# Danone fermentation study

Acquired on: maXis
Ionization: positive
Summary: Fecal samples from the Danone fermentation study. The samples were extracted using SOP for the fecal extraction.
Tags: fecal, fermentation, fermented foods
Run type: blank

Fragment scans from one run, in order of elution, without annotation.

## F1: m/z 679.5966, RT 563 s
365.1350 : 999
337.1044 : 410
677.4055 : 329
366.1375 : 285
679.6010 : 278
338.1078 : 88
233.1716 : 49
367.1539 : 35
137.1323 : 33
195.1486 : 33
677.6439 : 31
651.5691 : 28
677.9150 : 28
121.0975 : 27

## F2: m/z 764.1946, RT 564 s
764.1915 : 999
762.5164 : 192
87.0401 : 123
186.1236 : 117
305.8667 : 101
505.3266 : 92
409.2623 : 86
99.0840 : 73
175.1360 : 68
273.1898 : 66
389.2709 : 64
117.0878 : 63
101.0978 : 59
583.3923 : 59

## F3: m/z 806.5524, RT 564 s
806.5614 : 999
117.0898 : 292
87.0428 : 225
108.0856 : 222
200.1231 : 170
545.3738 : 170
804.0851 : 170
203.1328 : 132
337.1076 : 125
684.3196 : 122
204.9837 : 119
318.2109 : 116
235.1646 : 106
326.8612 : 106

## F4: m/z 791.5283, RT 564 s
791.5351 : 999
87.0442 : 432
789.5615 : 311
789.0641 : 169
788.5214 : 152
157.1206 : 140
788.2418 : 138
117.0885 : 126
788.6393 : 119
285.8575 : 109
468.3278 : 104
290.8376 : 102
770.0254 : 95
460.8026 : 90

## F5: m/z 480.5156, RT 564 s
480.5190 : 999
256.2659 : 54
338.1166 : 49
228.2289 : 48
443.2365 : 37
229.2291 : 36
402.8915 : 35
254.2816 : 33
87.0427 : 31
226.2129 : 31
299.3001 : 30
419.1541 : 30
438.4329 : 29
477.4032 : 29

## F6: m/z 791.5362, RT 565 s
791.5391 : 999
789.0522 : 436
789.5472 : 261
206.1401 : 189
190.9142 : 178
787.5365 : 154
157.1222 : 151
190.9039 : 151
788.5383 : 151
748.5039 : 148
788.6118 : 145
429.2793 : 121
81.0318 : 118
208.9130 : 112

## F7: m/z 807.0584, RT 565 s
807.0566 : 999
805.5338 : 379
804.5926 : 350
804.0836 : 300
101.0975 : 185
727.4625 : 141
371.2395 : 135
805.4749 : 129
695.1077 : 112
124.0916 : 109
496.3370 : 109
629.4041 : 103
190.8985 : 100
554.3769 : 100

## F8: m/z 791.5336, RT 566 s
791.5405 : 999
789.0529 : 381
789.5628 : 263
157.1244 : 197
99.0800 : 157
235.1631 : 119
293.2050 : 119
81.0325 : 114
747.4904 : 105
177.1215 : 95
190.9068 : 95
233.1712 : 89
117.0877 : 80
788.5338 : 80

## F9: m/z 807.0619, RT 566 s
807.0643 : 999
805.5331 : 271
805.0895 : 180
804.5830 : 176
804.0872 : 170
157.1268 : 110
81.0313 : 101
99.0807 : 96
727.4854 : 81
337.1155 : 74
759.5370 : 70
802.8928 : 70
292.2178 : 69
800.0070 : 65

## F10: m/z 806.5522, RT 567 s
806.5555 : 999
804.5881 : 137
804.0616 : 119
117.0921 : 75
175.1317 : 64
87.0446 : 53
727.9980 : 43
439.3012 : 42
438.0272 : 41
393.3581 : 36
235.1403 : 35
737.5356 : 35
235.1592 : 34
291.2238 : 33

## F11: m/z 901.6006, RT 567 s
901.5992 : 999
899.6140 : 407
899.1218 : 276
87.0445 : 225
879.1048 : 190
878.5963 : 101
899.2761 : 90
841.9215 : 78
814.5317 : 66
842.2483 : 66
243.1562 : 62
117.0926 : 58
898.9283 : 58
899.7155 : 56

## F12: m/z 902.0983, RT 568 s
902.1002 : 999
899.6228 : 327
899.1227 : 304
900.1273 : 209
879.1010 : 108
87.0448 : 89
879.6208 : 57
842.9026 : 54
898.6544 : 54
878.5815 : 50
117.0944 : 45
899.2385 : 43
880.1113 : 40
258.1642 : 36

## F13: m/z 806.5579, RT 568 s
806.5568 : 999
804.0796 : 363
157.1241 : 177
804.5804 : 136
117.0934 : 82
99.0792 : 65
322.2372 : 65
803.2081 : 56
206.1342 : 53
236.1549 : 49
570.6630 : 49
285.2812 : 47
634.4764 : 47
525.3524 : 44

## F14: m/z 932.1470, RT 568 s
932.1434 : 999
930.6323 : 341
929.1599 : 158
930.1685 : 140
929.6704 : 100
587.5537 : 91
928.6338 : 85
99.0797 : 64
880.6030 : 60
81.0325 : 59
117.0925 : 59
187.1084 : 54
777.7677 : 53
331.2248 : 51

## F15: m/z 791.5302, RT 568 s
791.5287 : 999
789.0484 : 382
787.5479 : 204
157.1199 : 168
789.5625 : 168
190.9009 : 157
175.1308 : 139
87.0467 : 138
788.6100 : 123
99.0796 : 105
273.2058 : 98
747.5009 : 91
117.0933 : 82
81.0322 : 79

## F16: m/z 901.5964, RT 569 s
901.6005 : 999
899.6221 : 311
899.1325 : 275
87.0436 : 133
879.0955 : 69
879.5958 : 55
878.6115 : 54
842.5884 : 36
899.9453 : 33
841.9249 : 28
841.5781 : 25
880.0973 : 21
175.1326 : 20
481.3009 : 20

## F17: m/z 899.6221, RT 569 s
899.6270 : 999
87.0434 : 624
879.0908 : 449
842.5869 : 343
842.2540 : 317
878.5975 : 230
841.9246 : 140
879.5958 : 130
841.5599 : 120
117.0929 : 113
897.6464 : 113
842.9411 : 89
821.5372 : 85
896.5982 : 85

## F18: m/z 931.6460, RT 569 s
931.6418 : 999
929.6714 : 140
337.1039 : 57
929.1736 : 44
844.0398 : 40
928.4905 : 40
117.0903 : 39
883.7137 : 34
928.6674 : 34
234.1842 : 30
831.6432 : 28
101.0782 : 28
784.4004 : 28
175.1332 : 26

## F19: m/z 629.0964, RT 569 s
629.0953 : 999
81.0331 : 90
190.9010 : 60
272.7167 : 60
627.4432 : 58
99.0784 : 50
553.3584 : 50
609.2632 : 50
228.8120 : 49
297.1299 : 47
186.1272 : 46
329.1996 : 46
384.3388 : 45
626.4088 : 44

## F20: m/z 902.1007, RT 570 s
902.0981 : 999
899.6230 : 337
899.1245 : 330
900.1204 : 217
87.0427 : 94
878.5938 : 86
879.0872 : 55
229.1474 : 33
879.5770 : 32
841.9130 : 26
533.3338 : 26
898.6786 : 24
117.0924 : 24
233.1713 : 22

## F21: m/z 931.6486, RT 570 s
931.6454 : 999
929.1716 : 192
929.6840 : 116
175.1310 : 48
87.0453 : 47
273.1932 : 40
843.5446 : 36
337.1122 : 34
101.0696 : 34
101.0939 : 30
365.1414 : 28
696.0055 : 28
928.6671 : 26
853.7510 : 25

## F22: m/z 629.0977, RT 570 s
629.0960 : 999
190.9027 : 115
389.2498 : 87
186.1272 : 76
247.8281 : 66
117.0923 : 64
81.0324 : 57
273.1952 : 52
302.2054 : 47
175.0784 : 42
626.3428 : 42
627.4412 : 40
612.8649 : 39
626.6044 : 39

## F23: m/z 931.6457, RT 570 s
931.6477 : 999
929.1705 : 258
929.6680 : 221
175.1310 : 51
117.0956 : 44
921.1526 : 39
928.1626 : 30
81.0288 : 24
929.5719 : 24
928.6479 : 23
337.1037 : 23
909.3982 : 19
87.0450 : 19
929.4185 : 18

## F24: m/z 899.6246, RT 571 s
899.6217 : 999
87.0444 : 387
878.5991 : 252
879.0993 : 241
879.5992 : 162
842.2471 : 125
896.6374 : 106
841.9229 : 98
896.6974 : 87
417.2435 : 80
203.1277 : 78
258.1609 : 74
145.0843 : 68
840.9209 : 61

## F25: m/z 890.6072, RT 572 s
87.0433 : 999
203.1290 : 246
229.1450 : 244
117.0907 : 242
175.1325 : 232
200.1214 : 226
233.1748 : 166
81.0320 : 152
539.2417 : 131
145.0869 : 123
316.2117 : 123
258.1673 : 115
337.1012 : 111
287.1866 : 100

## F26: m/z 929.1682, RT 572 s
929.1683 : 999
175.1330 : 546
87.0429 : 273
587.5561 : 270
365.1379 : 192
337.1067 : 186
349.2659 : 186
389.2537 : 177
844.5810 : 151
926.4146 : 151
340.2281 : 148
115.0751 : 145
844.0617 : 139
101.0960 : 136

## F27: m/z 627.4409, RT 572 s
267.1831 : 999
244.1673 : 769
117.0894 : 707
621.4324 : 645
87.0466 : 539
215.1474 : 486
409.2626 : 469
233.1718 : 433
319.2128 : 407
371.2370 : 407
190.9056 : 398
290.8269 : 389
247.2467 : 336
325.2282 : 336

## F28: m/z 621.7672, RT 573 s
619.3669 : 999
117.0932 : 304
186.1242 : 274
175.1366 : 234
244.1687 : 180
573.3560 : 140
190.9016 : 118
99.0794 : 116
267.1719 : 108
247.8348 : 97
389.2503 : 96
233.1756 : 86
81.0298 : 82
351.2274 : 82

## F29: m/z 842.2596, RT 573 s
842.2490 : 999
337.1060 : 286
840.2661 : 263
554.3643 : 230
840.5987 : 190
839.9306 : 156
87.0439 : 107
101.0970 : 83
756.5022 : 82
784.1996 : 78
117.0920 : 77
789.0024 : 64
233.1721 : 63
99.0797 : 60

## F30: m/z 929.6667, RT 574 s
929.6682 : 999
117.0879 : 267
844.0566 : 267
928.1460 : 219
337.0985 : 155
87.0438 : 152
545.3495 : 152
843.5544 : 140
186.1222 : 134
447.2974 : 134
80.9456 : 128
365.1387 : 125
429.2803 : 125
679.4525 : 121

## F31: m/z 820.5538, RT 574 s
820.5526 : 999
818.5861 : 336
764.5278 : 325
764.1824 : 289
818.0758 : 283
157.1237 : 178
175.1347 : 174
99.0798 : 164
190.9050 : 111
764.8839 : 106
817.6514 : 102
817.3101 : 96
87.0468 : 92
117.0905 : 92

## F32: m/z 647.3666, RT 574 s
337.1041 : 999
647.3641 : 586
338.1057 : 158
380.2598 : 95
645.4620 : 59
543.3893 : 33
601.1315 : 33
233.1676 : 31
245.2161 : 31
494.3172 : 31
76.0732 : 29
331.2244 : 27
194.1992 : 26
204.1608 : 26

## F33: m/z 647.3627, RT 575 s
337.1044 : 999
647.3587 : 450
338.1078 : 68
645.4882 : 45
644.4825 : 35
87.0439 : 33
175.1296 : 31
109.0645 : 27
186.1253 : 23
263.0494 : 23
449.0440 : 23
195.8042 : 22
117.0913 : 21
267.1484 : 21

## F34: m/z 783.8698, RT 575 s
783.8676 : 999
782.2203 : 727
781.1972 : 412
781.8755 : 396
87.0442 : 345
781.5307 : 274
175.1314 : 177
603.4067 : 163
233.1784 : 150
409.2606 : 150
782.1160 : 136
780.5312 : 133
187.0372 : 131
117.0928 : 127

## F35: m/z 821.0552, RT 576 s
821.0529 : 999
818.0720 : 265
819.0778 : 187
157.1237 : 178
818.5786 : 158
798.0401 : 151
233.1751 : 147
117.0918 : 121
206.1440 : 97
322.2223 : 89
81.0331 : 84
175.1315 : 76
101.0967 : 70
819.5052 : 68

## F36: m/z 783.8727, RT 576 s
783.8741 : 999
781.5340 : 536
781.8850 : 445
87.0444 : 332
782.2207 : 310
409.2691 : 230
781.2095 : 187
157.1200 : 157
81.0311 : 147
99.0797 : 145
371.2419 : 135
186.1197 : 133
779.9084 : 133
737.4965 : 119

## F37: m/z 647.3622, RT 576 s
337.1042 : 999
647.3592 : 352
117.0923 : 46
645.4844 : 41
643.7496 : 35
158.9633 : 27
80.9477 : 26
87.0436 : 26
337.0121 : 26
344.0930 : 25
351.2249 : 25
365.1462 : 25
643.9568 : 25
159.1374 : 24

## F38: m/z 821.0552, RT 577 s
821.0565 : 999
818.5811 : 487
818.0867 : 289
819.0759 : 178
764.5314 : 120
99.0794 : 114
117.0914 : 104
157.1214 : 102
797.5489 : 88
206.1377 : 75
337.1075 : 72
215.1631 : 56
175.1294 : 53
505.3465 : 52

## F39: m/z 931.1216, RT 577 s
931.1245 : 999
928.6398 : 323
929.1547 : 263
928.1422 : 197
87.0433 : 148
81.0326 : 83
907.6061 : 82
908.6265 : 80
908.1141 : 74
371.2439 : 61
909.1317 : 59
927.6737 : 53
157.1059 : 50
928.4961 : 48

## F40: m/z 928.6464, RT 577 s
928.6333 : 999
907.6092 : 913
87.0456 : 819
908.1136 : 500
203.1298 : 396
175.1351 : 329
926.1713 : 243
924.0325 : 239
206.1401 : 229
273.1814 : 225
844.5653 : 207
554.3803 : 203
417.2481 : 198
925.6497 : 194

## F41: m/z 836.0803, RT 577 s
836.0793 : 999
496.3315 : 261
175.1339 : 257
117.0909 : 237
157.1221 : 176
783.8785 : 176
679.4752 : 171
525.3550 : 164
505.3308 : 160
554.3724 : 157
87.0440 : 155
215.1449 : 150
409.2757 : 142
157.1045 : 139

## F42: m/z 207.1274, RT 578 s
207.1248 : 999
165.1122 : 806
148.0854 : 316
124.0856 : 170
166.0934 : 106
166.1159 : 70
83.0609 : 46
108.0489 : 24
84.0434 : 23
150.0767 : 21
167.0972 : 20
125.0698 : 18
150.0625 : 17
165.0700 : 17

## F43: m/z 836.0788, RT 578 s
836.0818 : 999
99.0810 : 170
833.0958 : 147
447.2935 : 116
679.4568 : 116
337.1074 : 106
783.5490 : 104
737.5089 : 100
833.5986 : 100
175.1303 : 96
783.8512 : 95
267.1832 : 91
583.3875 : 90
554.3709 : 88

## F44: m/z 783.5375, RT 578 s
783.5366 : 999
781.8864 : 227
781.5370 : 200
781.2087 : 197
87.0439 : 122
117.0898 : 109
737.5026 : 88
447.2983 : 82
780.5363 : 82
344.8999 : 79
273.1788 : 75
101.0946 : 69
264.1861 : 67
203.1281 : 66

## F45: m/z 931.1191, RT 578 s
931.1211 : 999
928.1387 : 306
928.6414 : 242
929.1480 : 193
87.0440 : 122
907.6097 : 65
908.1177 : 47
203.1301 : 43
908.6113 : 26
337.1046 : 25
823.5405 : 22
145.0851 : 20
879.0444 : 19
926.6890 : 18

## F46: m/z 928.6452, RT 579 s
928.6448 : 999
908.1261 : 552
87.0443 : 418
908.6230 : 339
907.6216 : 321
925.6622 : 227
879.1238 : 188
926.1604 : 177
926.6614 : 171
203.1256 : 155
926.6260 : 151
175.1357 : 119
81.0280 : 110
287.7030 : 105

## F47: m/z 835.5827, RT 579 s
835.5779 : 999
833.0980 : 195
175.1321 : 162
87.0437 : 144
157.1239 : 138
380.2456 : 134
409.2698 : 134
438.2856 : 130
795.5413 : 111
467.2997 : 110
496.3311 : 104
117.0915 : 99
233.1739 : 99
81.0312 : 95

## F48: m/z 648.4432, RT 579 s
337.1039 : 999
648.4431 : 239
338.1087 : 139
646.4328 : 67
337.0632 : 43
186.1252 : 42
363.9113 : 21
264.2740 : 21
273.1448 : 21
284.3009 : 21
336.9769 : 20
409.2708 : 20
632.5079 : 20

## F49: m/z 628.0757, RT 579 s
628.0735 : 999
81.0314 : 360
117.0889 : 226
190.9026 : 204
229.1502 : 184
157.1003 : 135
87.0416 : 121
614.0876 : 113
625.8998 : 113
247.8278 : 107
473.3154 : 107
223.8178 : 105
273.1820 : 102
625.4015 : 99

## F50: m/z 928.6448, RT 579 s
928.6440 : 999
87.0435 : 696
908.1215 : 273
907.6213 : 238
908.6226 : 154
81.0326 : 130
925.6691 : 129
879.6038 : 126
909.1318 : 115
203.1254 : 112
145.0856 : 99
926.1715 : 98
117.0926 : 78
821.5283 : 66

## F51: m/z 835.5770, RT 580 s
835.5808 : 999
833.6087 : 195
117.0931 : 173
99.0816 : 130
783.8798 : 125
525.3495 : 110
438.2800 : 102
157.1220 : 99
795.5392 : 92
337.1030 : 91
641.4282 : 87
175.1307 : 84
467.3124 : 82
87.0449 : 80

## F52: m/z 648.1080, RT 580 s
337.1046 : 999
648.1115 : 450
338.1078 : 179
117.0913 : 71
646.4262 : 64
157.1039 : 37
646.4865 : 28
264.2713 : 26
622.4266 : 26
244.1667 : 26
478.1539 : 26
481.2494 : 26
645.4847 : 26
215.1463 : 25

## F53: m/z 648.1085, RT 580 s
337.1049 : 999
648.1079 : 565
338.1025 : 80
186.1270 : 50
99.0808 : 47
646.4356 : 38
157.1047 : 38
81.0326 : 37
117.0935 : 37
618.9296 : 33
646.4875 : 31
116.0794 : 30
344.8995 : 27
641.1131 : 27

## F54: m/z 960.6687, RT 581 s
960.6649 : 999
958.1931 : 226
958.6926 : 187
957.6664 : 141
117.0901 : 79
244.1701 : 65
337.1032 : 65
957.9974 : 62
957.3237 : 59
793.4854 : 48
937.1474 : 48
931.6445 : 45
820.8639 : 42
958.6234 : 39

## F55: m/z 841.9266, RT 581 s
841.9161 : 999
840.2705 : 219
337.1037 : 168
839.9350 : 154
784.1934 : 103
117.0918 : 83
783.8790 : 74
783.1848 : 67
99.0814 : 64
783.5413 : 63
365.1374 : 61
838.0497 : 53
737.5008 : 51
795.5562 : 50

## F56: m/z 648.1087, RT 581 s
337.1039 : 999
648.1077 : 960
338.1110 : 104
117.0914 : 89
186.1281 : 78
215.1460 : 78
646.4533 : 72
286.8625 : 51
233.1774 : 50
99.0803 : 46
644.5990 : 44
305.8759 : 44
325.2165 : 44
81.0338 : 40

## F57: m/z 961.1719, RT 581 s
961.1685 : 999
959.6469 : 175
959.1835 : 150
958.1793 : 106
957.6742 : 86
958.6807 : 75
117.0904 : 66
87.0447 : 57
793.4856 : 53
958.7434 : 50
931.6378 : 47
841.8981 : 46
313.1951 : 44
338.1126 : 42

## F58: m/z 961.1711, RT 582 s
961.1666 : 999
958.6876 : 204
958.1949 : 171
959.6583 : 144
959.1921 : 119
958.3301 : 47
957.1996 : 41
337.1000 : 35
175.1352 : 29
959.1075 : 29
957.6521 : 29
273.1840 : 28
930.6427 : 24
390.2238 : 23

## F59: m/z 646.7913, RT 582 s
337.1034 : 999
117.0913 : 297
302.2127 : 116
646.7959 : 104
175.1360 : 97
305.8677 : 85
445.2734 : 81
186.1236 : 79
215.1481 : 74
338.1068 : 74
286.8600 : 71
469.4879 : 68
409.2645 : 63
233.1809 : 62

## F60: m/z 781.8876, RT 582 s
781.8875 : 999
87.0438 : 637
438.2896 : 450
233.1731 : 302
780.2072 : 299
305.8754 : 287
679.4713 : 279
779.5233 : 275
255.1604 : 263
363.9130 : 239
157.1233 : 231
186.1275 : 231
349.2582 : 223
337.1265 : 219

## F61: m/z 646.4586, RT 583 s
337.1043 : 999
267.1781 : 246
175.1316 : 210
302.7105 : 201
81.0304 : 173
365.1473 : 169
117.0925 : 167
215.1466 : 155
247.8302 : 152
429.7879 : 131
186.1203 : 127
291.2163 : 123
248.1678 : 102
584.4695 : 102

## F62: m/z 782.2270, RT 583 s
782.2249 : 999
779.5256 : 462
780.2350 : 388
267.1815 : 382
117.0901 : 349
99.0805 : 325
779.8860 : 242
81.0295 : 224
776.2172 : 221
778.3313 : 212
273.1855 : 209
233.1765 : 203
778.8243 : 194
186.1233 : 188

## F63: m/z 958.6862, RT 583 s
958.6931 : 999
81.0321 : 261
957.1707 : 223
175.1346 : 217
956.7839 : 192
956.6976 : 183
835.5840 : 163
117.0885 : 160
255.1620 : 146
911.6430 : 137
898.9280 : 132
338.1205 : 126
872.5771 : 126
955.7175 : 123

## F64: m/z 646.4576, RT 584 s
337.1045 : 999
117.0898 : 410
646.4536 : 229
175.1306 : 213
640.7716 : 166
186.1256 : 158
81.0288 : 151
215.1416 : 135
157.1023 : 134
244.1653 : 131
291.2172 : 127
306.2020 : 115
641.1028 : 115
233.1730 : 102

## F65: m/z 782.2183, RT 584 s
782.2205 : 999
779.5184 : 878
447.3004 : 557
99.0819 : 493
117.0932 : 493
389.2638 : 469
409.2685 : 413
738.4885 : 373
101.0975 : 357
563.3749 : 349
779.6426 : 333
87.0431 : 317
295.8601 : 297
554.3702 : 297

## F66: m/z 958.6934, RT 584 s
958.6885 : 999
873.0792 : 234
117.0919 : 173
175.1328 : 152
793.4792 : 144
956.2068 : 144
87.0444 : 134
233.1661 : 134
957.1495 : 126
737.5048 : 124
563.3647 : 121
895.4604 : 121
841.9471 : 118
955.0513 : 118

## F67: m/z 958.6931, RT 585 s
958.6840 : 999
957.1638 : 371
117.0902 : 260
337.1000 : 164
956.2274 : 151
87.0454 : 149
956.6508 : 128
175.1360 : 124
101.0728 : 122
215.1443 : 113
956.7054 : 109
955.8975 : 103
426.2998 : 94
795.5459 : 82

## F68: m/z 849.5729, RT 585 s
849.5770 : 999
847.0983 : 139
846.8986 : 122
847.5941 : 108
826.5648 : 87
847.6544 : 80
337.0994 : 79
847.7040 : 78
846.5768 : 66
157.1226 : 61
421.1429 : 61
698.3024 : 61
846.0887 : 59
175.1292 : 57

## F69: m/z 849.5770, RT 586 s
849.5779 : 999
847.6008 : 765
847.0947 : 288
845.5763 : 175
826.5759 : 152
847.2477 : 127
337.1070 : 121
827.5713 : 111
846.5607 : 106
847.6752 : 101
808.0007 : 100
846.6101 : 99
846.0798 : 90
264.1863 : 81

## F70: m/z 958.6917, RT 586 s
958.6928 : 999
957.1588 : 611
87.0435 : 578
117.0921 : 235
186.1281 : 205
157.1218 : 198
244.1717 : 198
267.1760 : 198
957.0767 : 198
873.0949 : 186
302.1922 : 183
341.1940 : 179
157.1042 : 175
190.9026 : 171

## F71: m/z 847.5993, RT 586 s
844.5750 : 999
844.0608 : 814
843.5504 : 667
847.6018 : 579
845.0851 : 552
805.5326 : 216
826.5615 : 195
808.0031 : 175
845.6712 : 175
845.5957 : 141
337.1033 : 114
810.3748 : 112
99.0814 : 106
157.1208 : 100

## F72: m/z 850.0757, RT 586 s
850.0779 : 999
847.0994 : 248
847.5961 : 248
848.1111 : 170
157.1272 : 129
826.5721 : 83
807.9960 : 71
87.0424 : 70
827.5660 : 68
846.5753 : 66
846.0922 : 65
827.0733 : 56
337.1038 : 56
117.0929 : 51

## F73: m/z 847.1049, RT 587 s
844.0577 : 999
843.5590 : 774
845.0839 : 583
847.0986 : 532
844.5493 : 492
842.9180 : 350
844.6019 : 336
842.5939 : 268
826.5874 : 233
808.0010 : 216
845.5740 : 211
843.2574 : 171
842.8510 : 157
99.0770 : 140

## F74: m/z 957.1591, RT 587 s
957.1712 : 999
87.0433 : 524
117.0882 : 313
936.6148 : 280
937.1471 : 211
874.1204 : 178
872.5892 : 175
233.1772 : 162
313.2099 : 155
766.4949 : 148
899.9529 : 148
824.3713 : 145
954.1232 : 145
372.2640 : 139

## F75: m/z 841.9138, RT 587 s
841.9202 : 999
783.8782 : 208
840.2665 : 185
784.2045 : 161
783.5392 : 153
839.9296 : 146
784.5594 : 124
337.1060 : 122
838.6086 : 107
117.0906 : 77
583.4061 : 72
784.8804 : 70
380.2361 : 61
525.3536 : 60

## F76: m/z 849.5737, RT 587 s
849.5752 : 999
847.5935 : 368
847.0977 : 307
157.1233 : 86
87.0428 : 71
845.0818 : 63
117.0894 : 61
846.0859 : 61
845.6038 : 60
847.7141 : 58
337.1048 : 56
846.5835 : 54
233.1809 : 53
805.5266 : 43

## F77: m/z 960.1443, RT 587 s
960.1456 : 999
957.6704 : 377
957.1614 : 303
958.1660 : 279
937.6422 : 136
957.9976 : 86
937.1371 : 78
87.0415 : 70
950.2032 : 54
233.1754 : 52
117.0903 : 50
258.1617 : 49
936.6323 : 49
291.2146 : 46

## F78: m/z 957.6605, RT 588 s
957.6560 : 999
87.0423 : 449
936.6345 : 301
937.1481 : 269
954.6840 : 260
938.1335 : 171
953.6602 : 160
117.0891 : 145
873.5644 : 126
157.1039 : 108
302.2083 : 106
954.3516 : 106
215.1481 : 104
241.1096 : 102

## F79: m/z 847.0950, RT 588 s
844.0630 : 999
844.5703 : 766
843.5651 : 705
842.9260 : 649
847.0958 : 475
157.1234 : 452
826.5726 : 408
845.0653 : 402
843.2527 : 272
827.0753 : 230
87.0457 : 219
842.5928 : 219
827.5744 : 194
843.8190 : 186

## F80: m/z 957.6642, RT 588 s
957.6694 : 999
87.0436 : 784
936.6430 : 635
955.6953 : 459
954.7136 : 353
937.6495 : 347
937.1298 : 269
175.1339 : 263
81.0325 : 241
872.5646 : 202
953.7704 : 196
955.1901 : 185
791.5350 : 168
203.1280 : 162

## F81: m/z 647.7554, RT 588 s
337.1024 : 999
647.7606 : 458
117.0905 : 134
338.1099 : 103
186.1231 : 95
87.0431 : 75
215.1444 : 72
389.2485 : 61
645.7709 : 52
646.1022 : 52
325.2190 : 50
645.4486 : 44
632.4252 : 42
641.4393 : 42

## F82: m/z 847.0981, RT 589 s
845.0759 : 999
843.5601 : 863
844.0640 : 765
847.0972 : 652
844.5566 : 529
842.9226 : 478
842.5853 : 307
87.0443 : 282
826.5692 : 225
157.1266 : 206
827.0701 : 185
844.0032 : 182
843.2493 : 174
845.5894 : 171

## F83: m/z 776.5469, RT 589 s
117.0904 : 999
447.2999 : 533
505.3373 : 444
563.3668 : 444
409.2654 : 441
87.0435 : 425
496.3311 : 419
157.1194 : 409
583.3892 : 365
389.2560 : 355
737.4990 : 355
233.1719 : 349
438.2897 : 346
371.2428 : 339

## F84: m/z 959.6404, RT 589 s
959.6421 : 999
957.6692 : 416
957.1660 : 266
87.0429 : 85
936.6284 : 83
937.1387 : 60
203.1278 : 50
956.1773 : 38
937.6433 : 36
957.5947 : 34
956.6833 : 32
938.1459 : 29
955.1833 : 24
117.0891 : 24

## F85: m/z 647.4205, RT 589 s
337.1053 : 999
647.4293 : 603
338.1061 : 99
87.0448 : 91
200.1202 : 78
81.0310 : 62
117.0909 : 60
286.8578 : 52
118.0998 : 51
229.1424 : 45
244.1683 : 43
233.1739 : 43
291.2114 : 42
621.4199 : 42

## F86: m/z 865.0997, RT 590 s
865.1016 : 999
860.9238 : 270
863.5689 : 263
862.6272 : 191
861.2508 : 174
862.1129 : 126
549.4190 : 115
862.7359 : 97
863.1222 : 87
365.1420 : 85
861.9529 : 84
785.5398 : 78
861.6025 : 73
593.2758 : 69

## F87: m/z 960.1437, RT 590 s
960.1430 : 999
957.6647 : 298
957.1641 : 286
958.1720 : 206
87.0447 : 93
937.1396 : 70
936.6358 : 53
937.6332 : 51
337.1039 : 29
938.1394 : 26
957.9932 : 25
88.0460 : 23
203.1295 : 23
957.4976 : 18

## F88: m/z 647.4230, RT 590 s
337.1042 : 999
87.0451 : 155
81.0310 : 124
117.0902 : 109
338.1082 : 66
175.1326 : 58
632.4534 : 58
186.1254 : 51
215.1423 : 51
644.4691 : 49
331.2232 : 47
257.1631 : 46
645.7634 : 45
496.3355 : 42

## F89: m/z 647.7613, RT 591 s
337.1047 : 999
647.7584 : 610
338.1084 : 134
87.0441 : 102
646.1071 : 70
81.0313 : 51
117.0908 : 48
233.1774 : 48
186.1225 : 40
645.7712 : 40
101.0973 : 31
175.1349 : 31
247.8323 : 28
258.1622 : 28

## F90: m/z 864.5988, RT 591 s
864.5967 : 999
860.9218 : 206
861.2637 : 195
860.5862 : 185
861.6106 : 176
862.6171 : 151
862.1260 : 127
862.6898 : 86
593.2768 : 82
533.2579 : 72
363.2701 : 63
785.5328 : 61
844.0984 : 57
861.9307 : 56

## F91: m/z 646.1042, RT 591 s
337.1064 : 999
646.1006 : 380
87.0471 : 243
81.0328 : 198
316.2108 : 148
429.2806 : 139
642.4786 : 126
644.4708 : 126
215.1450 : 109
563.3774 : 106
334.8943 : 104
516.3547 : 93
186.1231 : 91
296.1944 : 87
